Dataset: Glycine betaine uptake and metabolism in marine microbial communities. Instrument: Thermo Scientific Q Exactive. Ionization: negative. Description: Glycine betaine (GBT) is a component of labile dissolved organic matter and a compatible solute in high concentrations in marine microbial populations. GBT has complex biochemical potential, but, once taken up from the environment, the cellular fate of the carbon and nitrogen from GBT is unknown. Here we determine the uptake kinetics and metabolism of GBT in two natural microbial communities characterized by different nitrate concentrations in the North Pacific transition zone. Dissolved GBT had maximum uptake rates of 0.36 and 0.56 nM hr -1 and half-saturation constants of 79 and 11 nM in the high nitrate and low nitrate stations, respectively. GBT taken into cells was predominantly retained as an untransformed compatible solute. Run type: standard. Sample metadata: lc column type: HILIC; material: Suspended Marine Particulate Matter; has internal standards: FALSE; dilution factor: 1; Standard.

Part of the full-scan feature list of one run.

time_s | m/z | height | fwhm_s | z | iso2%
560 | 72.0079 | 1.2e5 | 15 | - | -
561 | 82.0286 | 2.1e5 | 7 | - | -
562 | 115.0753 | 4.5e5 | 44 | - | -
563 | 227.8579 | 2.2e5 | 25 | - | -
563 | 164.0345 | 1.4e5 | 33 | - | -
563 | 76.9902 | 1.2e5 | 9 | - | -
563 | 228.9318 | 1.0e5 | 13 | - | -
563 | 102.0549 | 1.8e5 | 43 | - | -
563 | 154.9467 | 8.9e4 | 7 | - | -
564 | 78.9176 | 1.7e5 | 30 | - | -
565 | 199.1698 | 1.5e5 | 61 | - | -
566 | 80.9156 | 1.9e5 | 34 | - | -
567 | 166.0536 | 7.6e5 | 87 | - | -
567 | 246.9299 | 1.7e5 | 11 | - | -
567 | 182.0314 | 1.5e5 | 7 | - | -
569 | 96.9589 | 2.9e5 | 18 | - | -
570 | 60.9574 | 1.9e5 | 9 | - | -
570 | 89.0232 | 1.1e5 | 21 | - | -
571 | 60.9738 | 1.4e5 | 9 | - | -
571 | 61.0083 | 1.2e5 | 12 | - | -
571 | 147.0291 | 9.4e4 | 16 | - | -
572 | 114.0550 | 2.4e5 | 11 | - | -
572 | 129.0547 | 9.0e4 | 13 | - | -
573 | 115.0390 | 1.5e5 | 88 | - | -
573 | 117.9276 | 1.3e5 | 45 | - | -
574 | 61.0172 | 7.6e5 | 10 | - | -
574 | 125.8989 | 1.2e5 | 26 | - | -
574 | 122.0345 | 9.4e4 | 8 | - | -
575 | 157.1226 | 3.3e5 | 54 | - | -
575 | 92.0494 | 1.8e5 | 84 | - | -
576 | 143.1068 | 2.7e5 | 35 | - | -
577 | 99.0189 | 2.9e5 | 9 | - | -
578 | 203.0923 | 1.5e5 | 11 | - | -
578 | 157.0114 | 1.4e5 | 22 | - | -
579 | 129.0183 | 6.5e5 | 11 | - | -
579 | 87.0439 | 3.6e5 | 36 | - | -
579 | 60.9789 | 3.3e5 | 5 | - | -
579 | 228.9317 | 1.2e5 | 13 | - | -
580 | 118.0400 | 4.6e5 | 14 | - | -
580 | 85.0283 | 2.7e5 | 21 | - | -
